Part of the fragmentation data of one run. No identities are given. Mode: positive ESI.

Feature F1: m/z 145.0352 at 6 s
84.960  17 / 97.008  7 / 104.009  5 / 121.966  14
122.019  100

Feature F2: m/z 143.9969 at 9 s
84.960  100 / 97.008  13 / 102.948  5 / 102.970  19
120.024  36 / 121.966  7 / 122.019  53

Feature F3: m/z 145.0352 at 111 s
84.960  13 / 97.007  9 / 121.966  11 / 122.019  100

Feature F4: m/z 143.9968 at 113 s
84.960  100 / 97.007  16 / 102.013  5 / 102.970  17
120.024  50 / 121.966  10 / 122.019  66

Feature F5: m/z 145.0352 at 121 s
84.960  12 / 97.008  7 / 121.966  12 / 122.019  100

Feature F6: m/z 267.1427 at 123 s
83.022  45 / 85.040  64 / 207.111  80 / 225.739  4
257.014  5 / 267.142  100

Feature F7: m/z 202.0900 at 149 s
86.097  5 / 160.076  100 / 170.060  11 / 202.086  14

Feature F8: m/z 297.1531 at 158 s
83.022  9 / 109.037  4 / 123.044  40 / 129.097  4
145.065  7 / 149.060  18 / 161.060  7 / 187.075  26
191.118  4 / 194.115  48 / 237.121  86 / 250.939  10
279.101  31 / 280.104  5 / 291.144  5 / 297.153  100

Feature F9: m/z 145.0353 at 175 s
84.960  7 / 97.008  7 / 121.966  22 / 122.019  100

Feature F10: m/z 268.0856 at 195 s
156.077  12 / 171.033  9 / 207.102  5 / 209.049  6
227.059  41 / 245.069  100 / 263.080  33

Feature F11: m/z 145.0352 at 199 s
62.929  6 / 84.960  8 / 97.008  8 / 121.966  27
122.019  100

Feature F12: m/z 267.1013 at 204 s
69.949  6 / 107.049  13 / 145.101  7 / 207.081  7
221.096  30 / 225.091  30 / 249.091  28 / 249.149  8
267.098  100

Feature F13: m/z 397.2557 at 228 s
224.835  5 / 272.128  22 / 302.871  4 / 397.257  100

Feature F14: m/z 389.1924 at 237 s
60.054  6 / 62.982  6 / 97.036  5 / 157.101  6
353.248  7 / 368.450  6 / 371.180  7 / 371.259  10
389.189  100

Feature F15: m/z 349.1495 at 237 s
57.005  3 / 58.963  3 / 62.982  24 / 121.997  4
224.065  51 / 225.073  30 / 226.081  37 / 238.958  4
257.063  56 / 314.228  5 / 349.150  100

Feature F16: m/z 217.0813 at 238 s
62.982  10 / 72.018  1 / 80.948  13 / 157.026  30
158.029  2 / 168.037  1 / 217.081  100

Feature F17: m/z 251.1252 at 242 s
67.055  4 / 81.070  5 / 95.085  3 / 121.101  3
209.131  3 / 251.125  100

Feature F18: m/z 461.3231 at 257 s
94.869  5 / 111.878  6 / 255.211  6 / 389.252  27
390.252  7 / 461.323  100

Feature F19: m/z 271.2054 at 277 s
81.070  6 / 95.085  45 / 109.101  6 / 133.100  6
145.101  100 / 157.100  37 / 159.117  41 / 169.101  18
171.117  33 / 183.117  7 / 197.132  21 / 211.148  6
225.164  6 / 235.150  5 / 253.195  23

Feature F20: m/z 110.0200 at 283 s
67.055  20 / 72.937  5 / 77.999  11 / 81.070  5
87.004  100 / 96.009  9

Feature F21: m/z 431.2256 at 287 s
56.934  3 / 58.981  3 / 107.873  4 / 140.951  3
198.219  4 / 407.213  8 / 408.213  5 / 425.223  17
431.226  100

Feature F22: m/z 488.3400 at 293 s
67.901  3 / 162.091  6 / 186.842  3 / 190.123  5
241.280  4 / 318.706  4 / 340.168  4 / 370.113  4
448.213  16 / 488.337  100

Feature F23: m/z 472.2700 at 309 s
80.948  68 / 206.798  6 / 230.839  6 / 413.237  23
431.247  76 / 432.249  9 / 449.258  100 / 450.261  12
456.434  6

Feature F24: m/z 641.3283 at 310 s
212.065  34 / 224.066  100 / 315.167  20 / 337.150  63
338.153  5 / 349.151  15

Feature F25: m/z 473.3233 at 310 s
70.901  3 / 80.948  54 / 131.060  4 / 146.042  4
162.985  3 / 285.911  4 / 431.247  7 / 432.252  7
449.258  14 / 450.262  15 / 473.323  100

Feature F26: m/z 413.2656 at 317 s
69.990  5 / 105.069  5 / 107.085  6 / 109.101  7
127.874  5 / 135.117  7 / 157.101  11 / 245.805  5
350.888  6 / 355.262  8 / 395.295  12 / 413.263  100

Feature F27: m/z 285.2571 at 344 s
57.070  18 / 71.086  16 / 81.070  26 / 83.086  6
85.101  5 / 93.070  12 / 95.085  38 / 97.101  7
107.085  6 / 109.101  30 / 119.086  5 / 121.101  21
123.117  17 / 135.116  33 / 147.117  18 / 149.133  28
161.133  23 / 163.148  14 / 175.148  24 / 189.163  28
203.180  23 / 285.261  100

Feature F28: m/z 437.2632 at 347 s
118.859  3 / 198.211  3 / 437.263  100

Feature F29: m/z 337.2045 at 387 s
55.614  5 / 58.557  5 / 120.212  6 / 142.960  7
319.196  10 / 337.204  100

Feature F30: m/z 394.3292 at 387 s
101.091  4 / 335.167  7 / 353.178  30 / 394.329  100

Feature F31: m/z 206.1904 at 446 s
80.948  6 / 113.964  23 / 114.965  7 / 115.964  100
131.975  7 / 133.974  30 / 165.991  4 / 184.002  8
206.190  60

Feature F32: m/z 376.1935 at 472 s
331.136  5 / 333.150  17 / 334.170  5 / 335.167  100
336.169  14

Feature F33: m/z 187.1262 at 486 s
50.005  5 / 59.963  7 / 83.086  7 / 88.022  46
103.878  7 / 113.098  7 / 121.966  10 / 122.965  62
123.964  8 / 181.107  8 / 187.123  100

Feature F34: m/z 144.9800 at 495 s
62.929  20 / 103.956  14 / 121.966  100 / 144.982  4

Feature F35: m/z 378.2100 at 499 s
58.060  4 / 96.937  5 / 102.057  5 / 131.098  5
160.019  5 / 181.195  5 / 333.149  7 / 335.167  37
337.182  100 / 338.184  9 / 355.193  49

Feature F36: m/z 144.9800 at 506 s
62.929  20 / 103.956  14 / 121.966  100 / 144.982  4

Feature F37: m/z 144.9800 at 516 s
62.929  21 / 103.955  13 / 121.966  100

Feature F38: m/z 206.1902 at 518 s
113.964  22 / 114.966  7 / 115.964  96 / 131.974  7
133.975  26 / 165.991  9 / 184.001  12 / 206.190  100

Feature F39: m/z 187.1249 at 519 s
88.022  37 / 122.153  5 / 122.965  36 / 123.964  8
145.980  7 / 187.122  100

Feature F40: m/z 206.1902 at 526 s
113.963  8 / 115.964  100 / 133.975  33 / 165.991  8
184.002  11 / 206.190  71

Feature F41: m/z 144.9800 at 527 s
62.929  20 / 103.956  14 / 121.966  100 / 144.982  4

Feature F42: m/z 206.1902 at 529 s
113.964  18 / 114.966  8 / 115.964  77 / 131.974  6
133.974  18 / 184.001  6 / 206.190  100

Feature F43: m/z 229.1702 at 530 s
174.056  6 / 229.169  100

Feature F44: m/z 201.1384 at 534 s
102.960  2 / 201.138  100

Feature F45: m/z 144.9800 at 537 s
62.929  18 / 103.955  13 / 121.966  100

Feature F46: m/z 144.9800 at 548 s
62.929  19 / 103.956  13 / 121.966  100 / 144.982  4

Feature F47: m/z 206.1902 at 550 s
113.963  6 / 115.964  40 / 133.975  10 / 165.991  5
184.001  5 / 206.190  100

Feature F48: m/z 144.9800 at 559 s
62.929  18 / 103.955  13 / 121.966  100

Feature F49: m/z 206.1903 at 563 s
113.964  3 / 115.964  36 / 133.974  10 / 165.991  2
184.002  4 / 206.190  100

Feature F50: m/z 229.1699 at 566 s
228.175  45 / 228.233  7 / 229.070  5 / 229.170  100

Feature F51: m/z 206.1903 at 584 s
115.964  90 / 133.974  28 / 156.991  6 / 165.991  9
184.002  11 / 206.190  100

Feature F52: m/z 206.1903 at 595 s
115.964  62 / 116.972  3 / 133.974  15 / 165.991  6
184.001  4 / 206.190  100

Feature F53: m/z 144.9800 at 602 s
62.929  19 / 103.955  12 / 121.966  100

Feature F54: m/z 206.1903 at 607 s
115.964  54 / 133.975  17 / 165.991  2 / 184.001  6
206.190  100

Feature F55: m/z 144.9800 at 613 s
62.929  17 / 103.956  12 / 121.966  100

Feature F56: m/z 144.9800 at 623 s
62.929  19 / 103.956  14 / 121.966  100 / 144.982  5

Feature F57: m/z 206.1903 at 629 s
115.964  79 / 133.975  19 / 184.002  3 / 206.190  100

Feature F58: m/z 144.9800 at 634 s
62.929  17 / 103.955  12 / 121.966  100 / 144.982  4

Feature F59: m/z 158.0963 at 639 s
76.934  3 / 90.977  13 / 102.091  3 / 117.960  4
158.096  100

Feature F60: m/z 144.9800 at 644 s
62.929  19 / 103.955  12 / 121.966  100 / 144.982  5

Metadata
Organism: Rattus
Mass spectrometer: Q Exactive
Preparation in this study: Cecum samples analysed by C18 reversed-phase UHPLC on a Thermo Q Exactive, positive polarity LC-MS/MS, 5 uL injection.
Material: cecum
Method: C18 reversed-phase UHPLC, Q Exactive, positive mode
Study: SEED - Rat Cecum
MassIVE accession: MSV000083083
